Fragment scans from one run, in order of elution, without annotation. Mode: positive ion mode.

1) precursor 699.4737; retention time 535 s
621.419[5]
699.480[100]

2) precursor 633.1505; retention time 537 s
223.064[10]
224.065[4]
225.059[9]
227.042[5]
267.004[3]
281.056[4]
285.008[4]
299.066[5]
300.061[6]
301.058[5]
302.064[3]
343.016[6]
355.070[12]
356.069[16]
357.071[27]
358.071[9]
359.032[3]
360.027[4]
361.027[6]
373.102[8]
431.092[5]
633.148[100]

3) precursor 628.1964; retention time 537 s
73.046[8]
167.056[7]
223.064[46]
224.066[15]
225.044[22]
226.045[7]
266.998[15]
281.051[23]
285.011[37]
286.009[8]
287.011[6]
297.083[7]
299.062[41]
300.062[11]
341.015[7]
355.070[100]
356.072[39]
357.069[20]
359.027[23]
371.102[22]
372.101[9]
429.090[10]

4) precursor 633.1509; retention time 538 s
73.045[4]
223.063[10]
224.066[8]
225.048[4]
225.062[5]
268.998[4]
283.049[4]
285.011[6]
286.009[5]
287.004[6]
299.063[7]
301.060[8]
355.072[13]
356.072[12]
357.068[23]
358.068[6]
359.027[3]
360.036[4]
361.026[3]
373.097[5]
431.087[4]
633.151[100]

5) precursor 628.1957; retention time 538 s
73.047[9]
149.045[7]
223.065[50]
224.065[13]
225.045[27]
226.046[7]
266.999[14]
281.052[18]
282.052[6]
285.010[31]
286.011[9]
287.008[6]
297.083[8]
299.063[36]
300.063[10]
341.017[14]
355.070[100]
356.072[29]
357.068[17]
359.029[14]
371.102[18]
429.090[11]

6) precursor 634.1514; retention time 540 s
150.045[3]
223.064[4]
225.063[4]
268.004[4]
283.264[5]
285.018[4]
286.019[3]
300.067[4]
311.288[3]
356.075[9]
357.067[13]
358.067[7]
359.066[6]
374.090[3]
634.152[100]

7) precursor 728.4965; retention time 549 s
184.887[5]
284.814[9]
505.335[6]
728.498[100]

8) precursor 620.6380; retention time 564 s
125.991[4]
269.937[5]
287.947[5]
289.945[6]
290.927[4]
329.961[4]
331.955[10]
351.962[8]
353.956[5]
373.965[4]
393.973[24]
413.979[15]
415.973[12]
455.989[20]
457.985[4]
475.995[20]
477.991[38]
478.984[5]
540.007[100]
541.010[13]
558.018[36]
559.018[5]

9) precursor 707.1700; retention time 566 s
190.905[3]
223.065[7]
224.069[3]
225.053[3]
248.854[3]
281.051[4]
283.045[3]
286.018[2]
287.005[4]
299.067[3]
300.059[3]
301.061[3]
343.015[4]
355.069[6]
356.075[3]
357.067[4]
358.074[5]
359.023[3]
361.032[4]
373.088[3]
431.082[3]
707.170[100]

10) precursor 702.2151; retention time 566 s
149.045[13]
167.055[10]
223.064[42]
225.041[15]
281.053[19]
285.011[29]
286.009[9]
299.063[45]
300.065[12]
341.017[17]
342.016[8]
355.071[100]
356.068[39]
357.066[9]
358.066[8]
359.030[38]
371.101[32]
372.100[11]
373.094[11]
429.090[16]
430.088[16]
445.119[10]

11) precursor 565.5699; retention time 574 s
281.296[16]
282.280[100]
283.285[15]
284.288[8]
299.307[42]
300.304[5]
309.328[8]
310.311[86]
311.314[31]
312.333[5]
327.336[28]
565.566[12]

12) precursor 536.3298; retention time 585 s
223.065[8]
225.039[7]
253.044[28]
281.055[6]
281.296[9]
282.245[5]
282.278[100]
283.287[8]
285.010[8]
299.060[16]
299.305[21]
309.106[34]
355.072[14]
363.168[5]
363.785[6]
365.167[43]
366.172[16]
381.797[5]
421.230[6]
451.792[6]
497.276[5]
499.270[7]

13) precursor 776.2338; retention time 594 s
149.045[10]
223.064[36]
225.044[8]
267.000[12]
281.052[23]
285.010[19]
297.081[11]
299.063[41]
300.063[7]
341.018[20]
355.072[100]
356.072[36]
357.068[22]
359.029[34]
360.029[10]
361.028[9]
371.102[36]
372.103[14]
373.089[8]
429.090[26]
430.092[8]
445.117[9]

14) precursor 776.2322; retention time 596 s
149.045[8]
223.064[29]
224.064[8]
225.043[10]
266.998[10]
281.051[19]
285.010[20]
299.062[37]
300.063[11]
341.018[17]
355.070[100]
356.071[31]
357.069[18]
359.029[31]
360.031[14]
361.029[9]
371.102[34]
372.104[12]
373.089[8]
429.090[19]
430.092[10]
445.120[8]

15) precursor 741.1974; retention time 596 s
147.066[16]
149.045[31]
167.055[26]
221.086[17]
225.044[24]
239.096[28]
281.052[38]
282.053[13]
283.050[10]
285.011[9]
299.063[100]
300.062[25]
301.060[12]
341.016[23]
342.018[10]
344.977[13]
355.069[15]
359.029[44]
360.029[19]
415.037[29]
416.038[14]
429.093[12]

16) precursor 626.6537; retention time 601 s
190.900[7]
269.942[3]
284.811[4]
331.959[5]
355.069[6]
394.975[5]
413.978[3]
414.977[3]
456.991[3]
475.999[4]
476.996[5]
477.992[3]
478.993[6]
479.989[5]
540.010[4]
541.012[18]
542.012[6]
559.019[5]
622.040[4]
623.032[100]
624.035[93]
625.040[12]

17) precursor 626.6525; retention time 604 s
223.064[3]
274.934[3]
290.931[3]
311.295[3]
329.962[3]
331.954[3]
353.960[2]
393.977[2]
394.976[4]
477.001[4]
477.987[4]
478.994[4]
540.007[3]
541.008[16]
542.012[10]
559.022[4]
560.031[5]
622.038[6]
623.033[100]
623.937[2]
624.032[72]
625.033[11]

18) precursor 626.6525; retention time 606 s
190.901[5]
245.937[4]
269.934[4]
292.946[3]
331.954[3]
393.969[4]
394.971[6]
416.962[4]
456.987[4]
476.992[5]
477.995[3]
478.985[4]
479.990[5]
540.000[7]
541.010[17]
542.011[10]
559.025[5]
560.026[4]
622.028[7]
623.033[100]
624.034[82]
625.035[9]

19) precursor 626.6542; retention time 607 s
186.965[4]
190.901[7]
225.041[4]
331.953[3]
355.072[5]
395.970[4]
414.981[5]
455.988[6]
456.986[3]
457.983[4]
477.003[3]
477.997[6]
478.993[7]
540.009[4]
541.010[20]
542.014[7]
559.017[5]
622.033[6]
622.963[4]
623.033[100]
624.034[76]
625.033[9]

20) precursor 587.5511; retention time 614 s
558.020[27]
586.045[6]
587.551[100]

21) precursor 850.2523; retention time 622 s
73.047[6]
149.046[7]
223.064[22]
225.044[5]
266.999[6]
281.051[13]
285.012[14]
297.084[8]
299.062[29]
341.016[12]
355.070[100]
356.071[33]
357.067[16]
359.028[29]
360.033[7]
361.026[8]
371.100[30]
372.103[11]
373.099[9]
429.089[21]
430.089[9]
445.122[10]

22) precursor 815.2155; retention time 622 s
147.067[9]
149.044[18]
167.055[14]
207.031[7]
221.085[29]
225.044[16]
239.095[27]
266.999[12]
281.052[27]
282.049[10]
285.010[23]
299.062[49]
300.059[15]
341.018[7]
355.071[100]
356.071[30]
357.067[13]
359.027[22]
360.029[7]
415.039[15]
418.996[7]
429.091[11]

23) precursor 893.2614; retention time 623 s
73.046[7]
149.045[7]
190.900[5]
221.085[12]
223.064[11]
239.095[9]
281.052[12]
285.011[9]
299.064[28]
341.018[18]
342.018[5]
355.070[100]
356.073[22]
357.068[18]
359.029[29]
360.031[10]
361.027[6]
371.101[18]
373.091[5]
415.039[8]
429.092[16]
445.116[12]

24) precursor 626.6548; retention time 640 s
190.905[4]
289.946[3]
291.007[3]
331.960[4]
352.947[3]
353.957[3]
393.970[5]
394.972[5]
415.969[3]
476.987[3]
477.996[3]
478.993[7]
479.991[5]
540.000[4]
541.008[14]
542.012[6]
559.025[4]
622.030[6]
623.031[100]
623.955[3]
624.034[62]
625.038[9]

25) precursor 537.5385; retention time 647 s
281.294[16]
282.280[100]
283.280[23]
285.004[7]
291.806[6]
299.310[22]
300.311[8]
318.792[18]
319.799[8]
336.802[15]
354.818[6]
355.076[9]
356.072[12]
363.793[11]
365.168[5]
381.804[13]
408.788[17]
426.802[11]
444.809[7]
453.774[10]
471.795[7]
535.333[8]

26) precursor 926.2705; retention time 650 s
223.063[17]
224.064[6]
225.043[10]
281.053[14]
282.054[7]
285.009[12]
297.082[9]
299.062[29]
341.019[13]
342.020[9]
355.072[100]
356.073[32]
357.070[26]
359.029[29]
360.029[10]
371.102[41]
372.105[17]
373.100[11]
429.089[36]
430.087[20]
431.083[10]
445.122[15]

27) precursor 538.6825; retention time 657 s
223.066[7]
280.868[4]
281.291[6]
282.239[5]
282.281[100]
283.287[17]
285.012[5]
290.795[5]
299.304[25]
300.310[6]
318.791[16]
319.797[7]
336.803[8]
355.070[14]
363.792[15]
379.786[6]
381.799[6]
408.787[6]
426.800[8]
453.786[9]
471.794[4]
489.807[5]

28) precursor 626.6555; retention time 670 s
125.990[3]
190.902[8]
223.062[3]
289.939[4]
299.063[5]
311.946[3]
333.946[4]
355.076[9]
416.980[3]
476.995[4]
477.986[3]
478.991[6]
479.990[3]
541.006[10]
542.014[10]
543.011[3]
559.022[3]
622.028[3]
622.963[5]
623.033[100]
624.034[69]
625.034[7]

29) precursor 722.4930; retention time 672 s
439.204[12]
440.209[5]
495.269[46]
496.269[14]
497.271[3]
551.328[47]
552.333[21]
553.337[5]
607.390[42]
608.395[21]
663.454[32]
664.457[12]
685.437[100]
686.441[30]
687.443[2]

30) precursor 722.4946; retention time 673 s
439.204[7]
495.267[44]
496.271[15]
551.265[3]
551.330[46]
552.334[22]
553.339[4]
607.394[44]
608.398[15]
609.396[4]
663.456[25]
664.463[12]
665.451[3]
685.437[100]
686.439[27]
687.441[3]

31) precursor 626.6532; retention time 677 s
190.903[7]
223.066[6]
281.053[4]
285.012[4]
352.965[4]
355.072[11]
356.076[6]
394.975[5]
456.999[5]
457.995[4]
476.999[7]
477.996[4]
539.993[4]
541.016[13]
542.012[8]
559.018[5]
560.030[5]
622.030[5]
623.032[100]
624.034[77]
624.380[4]
625.046[8]

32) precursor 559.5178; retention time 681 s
117.960[8]
190.900[4]
559.519[100]

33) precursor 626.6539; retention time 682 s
124.086[5]
190.904[11]
223.058[5]
225.044[5]
285.010[8]
299.059[8]
355.071[21]
356.072[5]
394.976[7]
476.993[7]
540.018[6]
541.009[20]
542.017[6]
543.010[5]
559.024[9]
560.029[8]
622.018[5]
623.030[100]
623.383[6]
624.035[64]
625.046[9]

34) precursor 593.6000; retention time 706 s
90.976[4]
309.327[22]
310.312[100]
311.315[29]
327.338[42]
328.342[11]
591.357[4]
593.591[7]

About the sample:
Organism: Acinonyx jubatus
Instrument: maXis
Extract: 50% methanol
Treatment: diet transition phase 3
Material: feces
Method: C18 UHPLC, maXis Q-TOF, positive mode
Title: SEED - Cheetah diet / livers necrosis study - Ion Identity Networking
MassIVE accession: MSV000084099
